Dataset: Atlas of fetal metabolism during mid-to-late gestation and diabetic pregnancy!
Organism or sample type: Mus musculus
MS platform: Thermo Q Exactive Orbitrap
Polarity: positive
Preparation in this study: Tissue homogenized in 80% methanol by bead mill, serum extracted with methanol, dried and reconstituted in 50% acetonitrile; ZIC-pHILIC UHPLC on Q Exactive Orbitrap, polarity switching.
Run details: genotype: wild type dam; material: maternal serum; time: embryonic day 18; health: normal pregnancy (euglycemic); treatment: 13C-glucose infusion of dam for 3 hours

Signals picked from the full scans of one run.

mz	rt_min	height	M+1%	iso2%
277.9682	22.11	8.8e3	-	-
188.0240	22.11	5.6e3	-	-
336.9509	22.11	5.2e3	-	-
205.1177	22.11	4.9e3	-	-
118.0999	22.11	4.4e3	-	-
252.9770	22.11	4.4e3	-	-
346.9805	22.17	6.9e4	-	-
173.0164	22.17	5.0e4	-	-
311.9435	22.17	1.7e4	-	-
139.0290	22.17	1.2e4	-	-
352.9699	22.17	1.1e4	-	-
471.8814	22.17	8.3e3	-	-
308.9983	22.17	7.4e3	-	-
445.0534	22.17	6.3e3	-	-
354.0343	22.17	5.7e3	-	-
229.1535	22.17	5.7e3	-	-
113.0961	22.17	4.2e3	-	-
239.1481	22.17	3.9e3	-	-
199.9795	22.23	1.7e4	-	-
347.9646	22.23	6.0e3	-	-
226.0968	22.23	5.9e3	-	-
242.1570	22.23	5.6e3	-	-
285.1987	22.23	5.0e3	-	-
216.1226	22.23	3.9e3	-	-
251.9771	22.28	4.1e4	-	-
216.0471	22.28	2.0e4	-	-
191.0268	22.28	8.7e3	-	-
415.9121	22.28	6.1e3	-	-
210.0605	22.28	5.9e3	-	-
222.9131	22.28	5.6e3	-	-
110.0601	22.28	4.0e3	-	-
139.0750	22.28	3.9e3	-	-
174.0756	22.28	3.6e3	-	-
95.0398	22.34	1.5e4	-	-
164.0241	22.34	5.9e3	-	-
271.0892	22.34	5.9e3	-	-
254.0626	22.34	5.0e3	-	-
162.0448	22.40	1.2e4	-	-
280.9825	22.40	8.5e3	-	-
251.9923	22.40	8.4e3	-	-
437.8940	22.40	7.8e3	-	-
275.9922	22.40	5.6e3	-	-
96.0238	22.40	5.0e3	-	-
280.8978	22.40	4.0e3	-	-
121.0187	22.45	2.7e4	-	-
155.9897	22.45	1.0e4	-	-
511.8999	22.45	6.0e3	-	-
295.9660	22.45	5.8e3	-	-
421.3200	22.45	5.6e3	-	-
91.0542	22.45	4.2e3	-	-
154.0857	22.45	4.1e3	-	-
269.0035	22.51	3.4e4	-	-
300.9217	22.51	2.2e4	-	-
298.9581	22.51	5.9e3	-	-
134.0806	22.51	4.8e3	-	-
353.9336	22.57	7.7e3	-	-
137.0805	22.57	5.9e3	-	-
178.9924	22.57	5.9e3	-	-
129.0656	22.57	5.7e3	-	-
138.0545	22.57	5.6e3	-	-
447.9236	22.57	5.4e3	-	-
522.8211	22.57	4.7e3	-	-
182.0284	22.62	7.7e3	-	-
101.0598	22.62	4.9e3	-	-
380.8965	22.62	4.7e3	-	-
196.1172	22.62	4.2e3	-	-
198.0965	22.68	1.3e4	-	-
127.0751	22.68	6.1e3	-	-
159.1013	22.68	5.8e3	-	-
212.0114	22.74	4.1e4	-	-
352.9364	22.74	1.1e4	-	-
150.0756	22.74	6.1e3	-	-
452.8787	22.79	3.1e4	-	-
126.0523	22.79	1.8e4	-	-
257.1522	22.85	6.0e4	-	-
256.0579	22.85	5.2e4	-	-
122.0810	22.85	3.5e4	-	-
375.9356	22.85	3.2e4	-	-
213.0936	22.85	2.9e4	-	-
339.2627	22.85	2.4e4	-	-
212.0326	22.85	2.2e4	-	-
749.9899	22.85	2.1e4	-	-
166.9744	22.85	2.0e4	-	-
750.0418	22.85	1.8e4	-	-
394.3512	22.85	1.8e4	-	-
545.9964	22.85	1.8e4	-	-
714.3255	22.85	1.7e4	-	-
681.8568	22.85	1.7e4	-	-
384.2196	22.85	1.6e4	-	-
316.2833	22.85	1.6e4	-	-
353.2054	22.85	1.6e4	-	-
286.2002	22.85	1.6e4	-	-
428.2738	22.85	1.5e4	-	-
296.0502	22.85	1.4e4	-	-
789.4622	22.85	1.4e4	-	-
681.9929	22.85	1.4e4	-	-
340.0400	22.85	1.2e4	-	-
482.4029	22.85	1.1e4	-	-
218.9355	22.85	1.1e4	-	-
212.0777	22.85	9.2e3	-	-
140.9587	22.85	8.7e3	-	-
279.1580	22.91	1.9e5	16	-
290.2678	22.91	1.4e5	17	-
432.2363	22.91	1.3e5	27	-
212.0603	22.91	4.8e4	-	-
304.2469	22.91	3.9e4	-	-
284.1956	22.91	3.3e4	-	-
288.2521	22.91	3.2e4	-	-
212.1781	22.91	3.1e4	-	-
318.2990	22.91	2.7e4	-	-
405.1979	22.91	2.7e4	-	-
406.2207	22.91	2.6e4	-	-
313.9819	22.91	2.5e4	-	-
315.2517	22.91	2.4e4	-	-
258.2054	22.91	2.3e4	-	-
200.1639	22.91	2.3e4	-	-
330.2162	22.91	2.2e4	-	-
370.2321	22.91	2.0e4	-	-
781.7601	22.91	1.9e4	-	-
262.2368	22.91	1.9e4	-	-
423.2473	22.91	1.9e4	-	-
353.2650	22.91	1.8e4	-	-
297.1586	22.91	1.8e4	-	-
230.2105	22.91	1.7e4	-	-
293.2211	22.91	1.7e4	-	-
350.3250	22.91	1.6e4	-	-
313.1891	22.91	1.6e4	-	-
306.2990	22.91	1.5e4	-	-
358.1998	22.91	1.5e4	-	-
438.3770	22.91	1.4e4	-	-
449.9098	22.91	1.4e4	-	-
177.1267	22.91	1.3e4	-	-
212.1368	22.91	1.3e4	-	-
161.0956	22.91	1.3e4	-	-
257.2211	22.91	1.3e4	-	-
162.1120	22.91	1.3e4	-	-
460.2674	22.91	1.3e4	-	-
192.1589	22.91	1.2e4	-	-
268.1897	22.91	1.2e4	-	-
335.1563	22.91	1.1e4	-	-
328.2008	22.91	1.1e4	-	-
299.2569	22.91	1.0e4	-	-
408.3667	22.91	8.6e3	-	-
129.0907	22.91	8.3e3	-	-
541.0411	22.91	8.2e3	-	-
232.1899	22.91	8.0e3	-	-
228.1951	22.96	2.4e5	13	-
278.2103	22.96	1.2e5	19	-
238.1793	22.96	8.5e4	15	-
250.1792	22.96	7.8e4	14	-
158.1535	22.96	7.8e4	-	-
415.2098	22.96	6.9e4	27	-
117.0698	22.96	6.6e4	-	-
295.2369	22.96	6.4e4	16	-
224.2001	22.96	6.2e4	-	-
228.2314	22.96	5.8e4	-	-
212.1265	22.96	5.2e4	-	-
272.2574	22.96	5.0e4	-	-
330.1685	22.96	4.6e4	-	-
296.2572	22.96	4.0e4	-	-
212.0132	22.96	3.9e4	-	-
200.2004	22.96	3.9e4	-	-
258.2418	22.96	3.8e4	-	-
332.2781	22.96	3.4e4	-	-
400.8860	22.96	3.3e4	-	-
222.1481	22.96	3.2e4	-	-
396.9116	22.96	2.7e4	-	-
231.1154	22.96	2.5e4	-	-
225.1953	22.96	2.5e4	-	-
318.9374	22.96	2.5e4	-	-
244.2261	22.96	2.3e4	-	-
267.2054	22.96	2.3e4	-	-
370.9804	22.96	2.2e4	-	-
216.1951	22.96	2.2e4	-	-
744.5807	22.96	2.2e4	-	-
214.2158	22.96	2.0e4	-	-
300.2884	22.96	1.9e4	-	-
299.3044	22.96	1.9e4	-	-
214.1794	22.96	1.8e4	-	-
166.0858	22.96	1.8e4	-	-
198.1848	22.96	1.7e4	-	-
681.9021	22.96	1.6e4	-	-
447.9117	22.96	1.6e4	-	-
211.1688	22.96	1.6e4	-	-
156.1379	22.96	1.6e4	-	-
251.1745	22.96	1.6e4	-	-
246.1956	22.96	1.6e4	-	-
381.2958	22.96	1.6e4	-	-
432.8840	22.96	1.5e4	-	-
242.2467	22.96	1.5e4	-	-
310.2361	22.96	1.5e4	-	-
316.1868	22.96	1.5e4	-	-
241.0849	22.96	1.4e4	-	-
261.1586	22.96	1.4e4	-	-
714.3735	22.96	1.4e4	-	-
226.1792	22.96	1.4e4	-	-
714.4222	22.96	1.4e4	-	-
680.4770	22.96	1.3e4	-	-
219.0983	22.96	1.3e4	-	-
376.3402	22.96	1.3e4	-	-
